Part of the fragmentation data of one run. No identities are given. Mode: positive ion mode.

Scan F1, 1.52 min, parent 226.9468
# m/z INTENSITY
100.0466 14.6
105.0699 6.9
110.0585 11.6
114.1271 6.9
115.0535 9.4
116.0471 7.7
117.0558 7.3
118.0633 11.2
130.0733 10.3
132.0674 12.4
139.0571 7.7
143.0600 13.7
144.1371 9.0
155.0605 24.9
156.0726 15.5
157.0786 7.7
158.9629 100.0
161.1317 6.9
181.0754 13.3
183.0879 19.3
184.0900 27.1
186.1243 9.4

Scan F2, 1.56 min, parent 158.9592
# m/z INTENSITY
98.0583 8.7
102.0444 10.7
106.0618 6.3
114.0450 11.5
115.0537 75.1
116.0484 32.0
117.0561 100.0
118.0595 13.8
122.1017 8.7
129.0529 14.6
130.0651 55.3
131.0734 16.2
132.0812 33.6
134.0952 12.6
142.0551 13.4
142.0646 14.2
143.0746 11.1
144.1165 9.5
145.0707 7.5
146.0706 10.3
146.0939 7.9
157.0751 9.5

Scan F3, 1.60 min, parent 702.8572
# m/z INTENSITY
158.9663 15.0
175.0336 64.1
187.1068 17.7
201.1209 10.4
204.0619 20.0
226.9523 44.2
227.0790 23.5
249.0604 100.0
283.1049 13.1
283.1282 11.5
286.1393 10.4
298.1160 20.0
311.0071 16.8
327.0916 11.0
441.2976 57.8
442.2999 14.1
445.3233 29.9
471.2136 13.3
478.1907 11.0
499.1507 13.3
553.1591 12.7
698.2676 13.6

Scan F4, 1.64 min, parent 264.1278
# m/z INTENSITY
96.0432 10.5
98.0600 22.6
107.0484 100.0
108.0517 9.8
110.0701 16.6
113.0705 13.8
119.0478 13.9
120.0811 5.2
130.0481 8.6
130.0851 10.1
132.1003 10.0
134.0279 7.0
136.0751 68.0
142.0490 5.5
147.0435 5.7
154.0729 29.6
155.0817 21.3
157.1327 6.1
198.1114 7.0
244.1661 6.7
261.1244 7.4
264.1312 5.2

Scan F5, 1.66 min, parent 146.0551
# m/z INTENSITY
95.0469 10.8
97.9685 10.8
103.0528 15.4
104.0480 43.1
105.0445 15.4
115.0518 30.8
117.0566 81.5
118.0644 100.0
121.0124 10.8
128.0468 11.5
128.0800 10.8
129.0468 17.7
130.0634 9.2
143.0716 8.5

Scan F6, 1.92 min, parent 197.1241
# m/z INTENSITY
95.0466 8.1
96.0424 6.6
98.0596 28.2
100.0739 18.1
103.0532 58.6
107.0487 9.7
109.0769 5.7
110.0699 14.7
110.0952 10.8
118.1006 6.3
120.0805 100.0
121.0810 6.7
127.0866 5.5
128.9483 5.7
135.0427 15.7
135.0914 5.5
136.0483 8.3
141.1414 7.1
149.0213 7.9
153.0638 9.3
154.0724 31.2
169.1340 6.1

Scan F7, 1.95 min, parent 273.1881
# m/z INTENSITY
103.0530 10.9
110.0706 4.2
120.0800 100.0
121.0830 8.1
163.0872 9.7
186.0921 6.2
231.1128 14.6

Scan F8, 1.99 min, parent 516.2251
# m/z INTENSITY
120.0790 5.6
129.1013 4.7
136.0750 8.0
148.0601 6.0
155.0810 21.1
187.1076 11.1
205.0816 8.6
259.1121 5.0
261.1233 60.8
276.1358 5.3
302.1344 100.0
303.1369 12.6

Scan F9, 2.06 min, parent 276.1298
# m/z INTENSITY
103.0532 8.4
120.0799 100.0
121.0830 11.5
191.0858 11.0
192.0936 16.1
203.0851 7.2
220.0880 18.5
231.1127 13.1

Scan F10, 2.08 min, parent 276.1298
# m/z INTENSITY
103.0532 7.7
120.0801 100.0
121.0835 9.0
186.0915 7.0
191.0856 10.4
192.0938 13.3
220.0880 14.6
231.1125 13.6

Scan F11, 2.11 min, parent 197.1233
# m/z INTENSITY
97.0752 9.9
98.0591 56.1
100.0744 35.2
103.0535 19.7
107.0091 7.9
107.0485 6.1
110.0708 20.5
112.0243 7.1
120.0796 38.6
124.1107 60.5
125.0693 10.1
125.1126 6.1
135.0428 6.2
137.0703 6.9
141.1406 7.6
152.1083 7.6
153.0651 26.7
153.1386 8.0
154.0730 100.0
155.0769 8.3
169.1334 33.6
180.1008 11.5

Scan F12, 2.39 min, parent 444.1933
# m/z INTENSITY
147.0764 9.6
173.1281 4.3
244.1292 100.0
245.1323 10.4
251.1389 12.0
279.1346 9.2
426.1873 26.6
427.1895 5.5
444.1976 13.5

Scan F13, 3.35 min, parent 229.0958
# m/z INTENSITY
98.0588 5.6
108.0436 23.3
125.0703 100.0
126.0742 4.7
129.1014 9.2
130.0655 6.0
138.0370 5.8
143.0731 15.1
153.1014 21.1
153.9949 8.9
154.0650 5.5
156.0807 5.4
157.0876 4.2
158.0275 20.0
158.0967 27.8
168.0800 8.0
172.0062 4.8
181.0969 45.7
182.0991 6.7
212.0375 45.7

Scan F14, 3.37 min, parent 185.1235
# m/z INTENSITY
97.0649 17.5
97.9667 36.5
100.9153 12.8
100.9307 27.4
108.0664 15.7
109.0747 20.4
112.1112 81.1
113.0341 28.0
114.0897 25.1
115.0538 58.3
116.0491 45.8
118.0646 14.0
118.9422 13.4
122.0828 15.5
128.0572 36.7
128.9359 21.3
135.0904 13.7
140.1065 17.8
144.0441 100.0
144.1119 34.7
168.0684 33.5
183.0916 58.3

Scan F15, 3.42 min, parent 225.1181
# m/z INTENSITY
96.0422 5.2
97.9677 4.6
98.0590 5.8
100.9305 4.7
104.9995 6.6
108.0441 38.4
111.9844 6.8
112.0182 6.0
116.0707 17.8
123.0546 6.3
125.0698 41.8
129.1006 16.0
131.0161 5.9
134.9545 4.7
153.9952 20.4
158.0277 50.5
181.0977 18.5
183.0572 7.2
186.0585 5.4
191.0852 4.7
197.1275 5.7
212.0375 100.0

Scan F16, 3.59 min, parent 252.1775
# m/z INTENSITY
121.0755 10.8
122.0832 9.6
123.0546 4.7
149.0706 9.0
150.0783 16.1
151.0861 33.8
177.1030 7.6
193.1334 100.0
194.1362 11.3

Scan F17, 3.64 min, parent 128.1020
# m/z INTENSITY
95.0595 100.0
97.0393 16.9
100.9404 6.2
103.0538 20.9
104.0545 13.6
106.0639 39.0
107.0611 12.4
109.0287 8.5
109.0742 10.2
110.0459 13.0
116.0496 14.7
123.0550 72.9
124.0602 17.5

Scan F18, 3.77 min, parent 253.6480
# m/z INTENSITY
95.0591 5.3
103.0530 6.4
110.0710 13.7
114.0907 60.8
120.0807 11.5
121.0753 10.0
124.0738 4.9
128.1061 6.9
129.1008 7.4
130.0642 16.4
134.9515 5.1
142.0857 6.7
149.0708 5.4
150.0778 20.4
151.0852 21.5
164.0950 5.6
165.1013 5.5
177.1036 10.3
193.1333 100.0
194.1369 11.7
233.1411 7.1
235.1536 5.7

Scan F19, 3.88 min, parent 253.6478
# m/z INTENSITY
110.0694 10.8
114.0905 100.0
115.0955 5.9
120.0809 25.0
128.1058 12.6
129.1039 8.3
130.0644 6.0
132.0797 13.0
142.0857 50.1
156.0770 6.9
183.1488 7.0
185.1652 14.5
188.1769 18.6
193.1337 36.2
194.1391 5.8
199.1075 7.1
201.1379 6.8
210.1276 7.6
211.1458 8.6
213.1597 28.5
233.1385 7.1
250.1658 8.3

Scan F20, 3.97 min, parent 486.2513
# m/z INTENSITY
120.0800 32.2
126.0543 4.6
147.0757 10.9
213.1231 5.0
217.1336 49.8
218.1365 5.0
244.1291 35.0
245.1141 100.0
246.1176 11.2
341.1819 34.3
342.1844 7.1

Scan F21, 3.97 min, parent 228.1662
# m/z INTENSITY
100.0395 4.9
110.0706 6.0
117.0559 4.6
127.0544 5.3
128.0482 4.7
129.1025 9.4
130.0656 5.9
145.0631 4.4
154.0648 55.6
155.0606 9.7
181.0764 100.0
182.0790 9.4
199.0875 20.8
200.0912 5.0

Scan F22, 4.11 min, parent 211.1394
# m/z INTENSITY
98.0590 79.3
112.0258 6.4
114.0903 28.5
125.0704 4.3
126.0782 4.6
127.0851 6.9
137.0706 5.5
138.1271 46.7
153.0655 17.2
154.0733 100.0
155.0782 9.9
155.1539 19.3
183.1491 34.7

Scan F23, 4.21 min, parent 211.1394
# m/z INTENSITY
98.0590 82.5
99.0626 6.0
110.0600 4.2
112.0254 5.2
113.0700 5.1
114.0905 32.6
127.0861 6.0
137.0701 5.4
138.1270 46.7
139.1302 6.5
153.0655 17.0
154.0732 100.0
155.0780 8.3
155.1539 19.7
183.1489 34.2
194.1174 4.9

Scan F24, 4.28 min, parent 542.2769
# m/z INTENSITY
116.0698 31.4
136.0750 14.1
143.1175 15.3
157.0968 13.9
171.1129 9.3
183.1483 4.3
185.0923 12.4
211.1433 4.2
227.1022 4.2
233.1284 100.0
234.1314 8.6
261.1234 81.8
262.1263 5.5
268.1655 11.5
279.1340 20.7
314.1705 4.1
358.1968 6.3
376.1868 58.3
377.1911 5.6
455.2503 4.6
542.2826 5.6

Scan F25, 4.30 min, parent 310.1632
# m/z INTENSITY
101.1060 4.7
104.0518 85.6
105.0550 4.8
120.0801 13.5
129.1014 19.7
130.0858 12.6
147.1123 28.5
155.0811 6.4
155.1172 4.7
186.1238 7.4
201.1235 7.1
217.1334 23.0
226.1550 11.2
244.1655 100.0
245.1288 10.7
245.1483 6.8
245.1678 11.6
284.1240 4.1
286.1662 5.4

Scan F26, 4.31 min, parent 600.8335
# m/z INTENSITY
199.1442 5.4
227.1391 24.8
298.1762 17.8
376.1850 4.3
489.2334 4.5
570.3311 44.9
570.8319 21.6
571.3337 6.7
592.3253 100.0
592.8271 51.5
593.3286 18.7
593.8287 5.3
600.8389 41.4

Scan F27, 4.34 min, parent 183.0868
# m/z INTENSITY
96.0801 5.0
115.0539 100.0
116.0548 12.6
138.1286 4.4
140.0483 6.2
142.0651 21.0
156.0795 7.5
167.0595 8.5
168.0697 9.7
179.1533 6.1

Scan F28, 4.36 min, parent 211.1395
# m/z INTENSITY
96.0795 4.2
98.0589 100.0
99.0626 5.7
110.0590 8.4
114.0904 73.7
125.0706 4.2
127.0858 9.1
138.1272 51.8
139.1307 5.1
153.0657 7.4
154.0731 38.4
155.1541 8.3
166.1228 5.4
183.1491 24.7
194.1179 5.1

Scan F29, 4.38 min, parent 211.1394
# m/z INTENSITY
96.0799 4.4
98.0589 100.0
99.0625 5.1
110.0590 7.0
114.0905 59.7
115.0934 4.5
127.0858 10.2
138.1272 44.3
153.0653 6.5
154.0733 32.1
155.1535 8.3
183.1492 21.7
194.1175 4.8

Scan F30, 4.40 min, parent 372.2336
# m/z INTENSITY
112.0864 2.1
126.1018 3.6
159.0914 5.6
188.0707 7.6
205.0966 3.4
230.1648 3.1
239.1867 1.8
253.1655 1.4
256.2110 1.7
279.1978 35.0
279.6995 9.3
280.2001 1.8
284.2086 1.6
301.2350 1.4
342.7143 1.8
363.7249 2.0
372.2379 100.0

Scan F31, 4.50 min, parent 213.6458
# m/z INTENSITY
98.0590 34.5
114.0906 22.9
138.1270 17.6
154.0742 11.1
155.1533 6.0
180.1485 4.9
183.1496 20.6
184.1520 4.2
194.1164 4.4
211.1436 100.0

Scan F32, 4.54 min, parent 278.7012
# m/z INTENSITY
103.0528 6.8
120.0798 73.1
121.0834 5.5
130.0644 4.7
131.0488 4.2
172.1118 6.1
192.0933 28.1
193.0976 6.4
203.0853 13.0
204.0916 4.9
205.1001 12.6
220.0881 100.0
221.0915 13.6
235.1115 17.8
276.1357 4.9

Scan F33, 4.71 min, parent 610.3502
# m/z INTENSITY
116.0694 12.1
169.1336 31.3
183.1493 27.1
197.1280 55.6
211.1441 30.4
212.1032 30.9
213.1232 98.6
214.1265 14.6
217.1190 14.1
229.1548 100.0
230.1576 12.6
245.1137 30.8
286.1760 24.1
296.1964 51.3
325.1870 15.9
379.2453 14.8
395.2652 25.1
440.2511 15.6
553.3337 38.4
554.3380 12.9
555.3134 16.5
610.3569 14.2

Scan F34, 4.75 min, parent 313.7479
# m/z INTENSITY
114.0905 100.0
115.0936 5.9
142.0857 95.6
143.0890 7.1
150.1292 6.5
171.1494 6.3
185.1647 20.3
188.1757 27.3
196.1328 9.5
213.1596 47.4
214.1632 6.6
220.1677 9.1
227.1759 5.0
301.2596 10.8
313.7519 11.4

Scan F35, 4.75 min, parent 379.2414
# m/z INTENSITY
112.0863 1.7
115.0855 1.3
126.1019 3.7
159.0914 5.4
188.0705 6.1
205.0970 3.1
230.1648 3.4
239.1867 1.4
253.1658 1.4
256.2133 1.9
263.2034 1.3
284.2078 1.4
286.2058 31.7
286.7073 9.5
287.2089 1.6
301.2353 1.5
349.7222 2.0
370.7317 1.7
379.2454 100.0

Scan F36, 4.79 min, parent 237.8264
# m/z INTENSITY
120.0799 100.0
121.0842 10.2
130.0646 5.2
130.0889 4.4
132.0814 6.0
154.0739 4.2
158.0862 4.3
159.0934 4.9
166.0866 15.0
192.1012 27.5
220.0848 4.1
237.8287 4.1

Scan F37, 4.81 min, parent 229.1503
# m/z INTENSITY
98.0588 8.9
103.0534 33.1
105.0429 12.4
105.0695 39.6
110.0592 7.3
116.0695 8.3
120.0798 100.0
121.0837 20.2
123.0444 15.4
126.0549 6.7
128.0622 10.1
129.0690 10.1
131.0508 13.1
138.0896 8.7
155.0710 6.7
155.0878 6.9
156.0803 8.1
172.1138 9.2
180.1027 7.4
181.0960 6.5
189.0353 6.5
202.0783 7.1

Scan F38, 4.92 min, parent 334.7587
# m/z INTENSITY
100.0746 4.9
114.0904 100.0
115.0937 6.3
131.1285 4.9
142.0857 80.3
143.0891 6.4
185.1646 39.4
186.1680 4.0
213.1605 46.6
214.1637 5.6
230.1975 17.0
326.2453 41.7
327.2483 7.9
334.7629 14.1

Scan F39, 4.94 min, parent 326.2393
# m/z INTENSITY
98.0582 9.3
110.0704 5.3
114.0904 28.3
116.0698 100.0
117.0737 11.3
120.0658 8.6
120.0798 19.0
126.0544 5.2
129.1022 5.6
141.1012 9.6
142.0864 14.6
149.0990 5.9
155.1169 6.8
171.1491 15.2
181.0975 9.9
183.1487 4.9
185.1648 40.0
199.1453 4.8
200.1399 15.6
213.1611 6.8
229.1555 14.6
230.1979 6.8

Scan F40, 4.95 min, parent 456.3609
# m/z INTENSITY
98.0588 20.7
126.0540 17.5
169.1335 60.2
170.1374 4.9
195.1128 5.3
197.1284 52.4
198.1305 4.2
263.1389 93.5
264.1421 12.9
360.1917 100.0
361.1947 17.9

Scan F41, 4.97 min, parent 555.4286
# m/z INTENSITY
126.0545 7.3
183.1122 6.2
183.1489 14.3
200.1391 29.0
211.1443 15.5
212.1029 22.5
213.1238 9.9
215.1392 20.4
228.1341 17.7
229.1549 100.0
230.1583 13.2
309.1442 6.6
325.1869 16.1
326.1725 6.8
326.2073 69.5
327.2099 14.5
328.2221 6.5
341.2185 7.7
343.1974 9.2
344.1811 6.2
440.2508 8.5
553.3344 23.5

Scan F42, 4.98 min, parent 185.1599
# m/z INTENSITY
97.9678 17.1
98.9633 17.1
110.0591 17.8
115.0535 58.9
116.0466 41.1
117.0585 27.4
118.0690 22.6
120.0790 33.6
121.0792 18.5
125.0697 15.1
128.0524 14.4
130.0634 45.9
140.0487 15.1
143.0784 16.4
144.0439 100.0
150.0189 21.9
154.0790 17.1
156.0412 20.5
157.0768 16.4
159.0956 24.0
167.0826 19.2
183.0904 51.4

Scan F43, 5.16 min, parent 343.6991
# m/z INTENSITY
112.0861 17.2
114.0905 42.7
120.0802 11.3
127.0859 6.7
140.1425 13.6
142.0918 11.7
155.0805 9.0
156.0948 12.8
157.1080 8.7
169.1085 17.3
185.1648 19.1
186.1343 8.5
197.1033 12.6
213.1601 19.7
214.1296 50.8
227.1856 9.4
229.1548 100.0
230.1579 12.2
244.2135 11.3
311.1824 13.5
326.2438 20.3
341.7708 7.0

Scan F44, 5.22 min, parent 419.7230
# m/z INTENSITY
116.0697 16.6
120.0790 5.2
133.0604 6.8
149.0218 8.3
155.0811 14.7
174.0550 7.5
183.1490 13.3
213.0865 14.1
217.1344 26.3
229.1540 6.9
230.1132 100.0
231.1164 10.7
240.1703 4.6
245.1280 12.8
252.1345 10.9
337.2231 28.3
338.2272 6.0
365.2186 25.0
366.2200 5.1
399.2003 13.1

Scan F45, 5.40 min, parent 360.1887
# m/z INTENSITY
96.0799 13.1
112.0854 10.8
116.0692 9.7
120.0799 14.1
141.1012 14.5
152.0819 13.1
153.1015 29.2
155.1049 18.6
160.0216 89.6
181.0977 10.8
183.1239 10.2
208.0621 15.5
211.0320 10.5
212.1499 10.7
229.1556 17.8
239.0275 100.0
240.0313 19.1
240.1453 36.3
241.0426 32.4
267.0222 19.2
314.0584 11.7
342.0533 18.3

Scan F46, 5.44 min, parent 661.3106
# m/z INTENSITY
116.0705 19.9
141.1017 11.1
159.0921 20.7
173.1288 28.3
183.1488 13.9
194.0919 14.3
201.1231 19.5
211.1435 26.1
217.1327 12.9
227.1044 15.7
229.1543 28.1
244.1297 24.7
245.1297 13.8
263.1394 53.5
264.1426 10.8
307.1775 10.8
326.2077 32.1
335.1720 17.0
344.1823 24.4
360.1922 100.0
361.1953 26.8
659.3452 14.2

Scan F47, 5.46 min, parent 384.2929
# m/z INTENSITY
100.0750 4.6
114.0905 49.2
116.0692 10.3
120.0799 5.0
142.0859 48.2
143.0898 4.4
185.1651 55.6
186.1670 7.0
196.1331 4.2
213.1602 88.2
214.1641 9.7
230.1965 12.0
244.1285 5.1
278.2216 17.2
312.2349 5.9
326.2438 100.0
327.2479 20.6
329.2647 8.2
343.2815 10.8
344.2834 4.4
382.0460 5.6
384.2963 18.9

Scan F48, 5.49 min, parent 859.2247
# m/z INTENSITY
136.0613 71.2
229.0972 10.7
348.0706 100.0
349.0732 10.4
410.0261 4.1
503.2141 4.6
540.0374 6.2
859.2289 4.6

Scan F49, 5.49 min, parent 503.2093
# m/z INTENSITY
130.0646 8.5
183.0916 12.2
184.0758 50.6
185.0791 5.5
188.0709 7.2
229.0971 100.0
230.1004 12.1
283.1440 4.0
503.2139 5.1

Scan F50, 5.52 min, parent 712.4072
# m/z INTENSITY
116.0696 37.7
120.0800 12.0
136.0750 59.6
159.1129 20.3
187.1072 19.5
211.1434 10.8
213.1219 9.4
217.1339 70.2
229.1550 17.4
233.1272 9.5
245.1288 75.9
246.1317 14.7
261.1230 14.8
263.1389 24.6
326.2080 19.1
350.1711 13.7
360.1910 100.0
361.1949 15.1
408.1905 12.6
447.2237 9.7
523.2556 18.3
712.4105 10.2

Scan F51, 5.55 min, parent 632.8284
# m/z INTENSITY
147.0760 12.4
155.0814 4.1
183.1500 4.9
184.0747 5.4
217.1337 5.4
227.1011 4.3
229.1546 16.3
244.1293 100.0
245.1308 14.9
263.1387 8.0
312.1922 5.4
326.2072 5.3
337.2236 8.5
357.2126 5.2
358.1404 4.6
360.1921 51.8
361.1954 11.3
365.2181 11.1
530.2973 6.3
609.3380 17.0
610.3413 6.4
629.3640 7.5

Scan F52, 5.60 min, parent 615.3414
# m/z INTENSITY
116.0701 18.8
120.0802 13.8
129.1009 7.8
155.0814 8.0
178.0616 15.6
183.1489 11.8
211.1445 10.5
217.1334 45.7
229.1541 100.0
230.1579 14.1
242.1136 31.9
244.1298 8.6
245.1279 17.9
261.1248 8.9
263.1397 25.2
274.1546 7.1
283.1269 16.6
326.2087 10.9
360.1922 66.2
361.1891 19.5
380.1830 7.5
389.1825 9.9

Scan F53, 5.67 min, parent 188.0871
# m/z INTENSITY
98.0588 8.7
100.0747 100.0
101.0765 5.2
102.0528 4.8
110.0593 71.0
111.0431 39.9
111.0646 5.7
128.0700 84.0
129.0719 4.8
144.1124 16.1
146.0806 10.7

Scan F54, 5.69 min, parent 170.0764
# m/z INTENSITY
98.0596 14.8
99.0428 4.1
99.0655 4.8
100.0746 100.0
101.0784 7.5
110.0588 87.3
111.0435 43.6
111.0614 12.5
117.0603 4.9
128.0689 27.2
129.0742 7.0
132.0432 4.3

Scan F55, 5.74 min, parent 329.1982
# m/z INTENSITY
110.0590 8.2
120.0800 65.7
126.0541 5.4
128.0701 31.6
166.0860 26.3
169.1339 23.8
170.0813 24.1
171.1492 72.7
172.1521 8.0
184.1390 30.8
188.0912 7.2
197.1284 23.9
198.1346 6.6
199.1441 100.0
200.1470 11.7
227.1175 7.4
255.1132 5.6
263.1391 38.5
280.2018 9.4
296.1964 17.3
298.2127 31.3
324.1919 7.4

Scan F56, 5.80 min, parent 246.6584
# m/z INTENSITY
96.0435 20.3
98.0582 41.2
103.0556 33.0
107.0475 35.7
109.0985 24.2
111.0878 22.5
120.0806 100.0
123.0058 24.2
130.0806 18.7
133.0301 20.9
138.0656 26.4
145.0685 31.9
154.0719 42.8
159.0442 18.7
162.0367 23.1
185.0070 21.4
190.0849 31.9
192.0887 23.1
217.1332 22.5
227.0794 26.9
228.7854 22.5
232.1299 19.8

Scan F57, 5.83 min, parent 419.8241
# m/z INTENSITY
149.0231 9.5
159.0438 4.1
176.0554 5.7
215.1069 21.4
232.1333 48.7
233.1172 12.9
250.1437 100.0
274.0718 4.8
326.2437 16.0
330.1342 4.2
372.1435 5.8
390.1548 13.6
407.1811 36.0
408.1657 11.4

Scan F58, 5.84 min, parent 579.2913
# m/z INTENSITY
116.0695 4.1
167.0815 4.7
169.0975 4.9
212.1025 7.6
226.1554 5.0
229.1550 100.0
230.1134 4.3
230.1585 10.4
254.1482 4.1
256.1296 4.8
263.1396 4.8
309.1443 5.7
326.2068 32.2
327.2110 4.6
388.2154 4.3
440.2498 11.5
513.7493 4.1
570.7830 16.0
571.2845 10.4
579.2943 15.2

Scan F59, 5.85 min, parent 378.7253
# m/z INTENSITY
116.0696 82.7
120.0800 50.9
124.1116 19.0
130.0611 12.6
156.1002 17.8
166.0868 15.9
170.0591 14.2
171.1496 17.3
185.1640 33.2
188.0732 15.6
209.1306 14.4
213.1236 29.0
213.1590 20.6
214.1267 36.5
229.1490 42.7
285.6892 54.7
286.2079 13.4
303.0993 37.7
326.2100 23.4
327.2086 23.7
376.1745 13.7
378.7292 100.0

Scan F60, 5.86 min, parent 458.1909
# m/z INTENSITY
110.0698 4.9
116.0701 10.1
120.0789 8.1
129.1021 17.1
130.0863 9.1
147.1124 12.0
154.0494 7.9
169.1314 5.5
183.1501 9.9
202.0543 5.3
229.1549 100.0
230.1566 17.9
263.1384 5.1
301.2141 14.6
341.2427 5.7
360.1922 4.1
423.3217 6.2
441.3350 6.7
456.2502 5.2

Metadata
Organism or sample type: Photorhabdus or Xenorhabdus
Mass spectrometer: impact
Preparation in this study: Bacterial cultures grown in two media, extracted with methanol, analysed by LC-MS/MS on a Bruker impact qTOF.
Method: Bruker impact qTOF LC-MS/MS
Extract: methanol
Material: bacterial culture extract
Title: PhotoXeno Thai screen
Keywords: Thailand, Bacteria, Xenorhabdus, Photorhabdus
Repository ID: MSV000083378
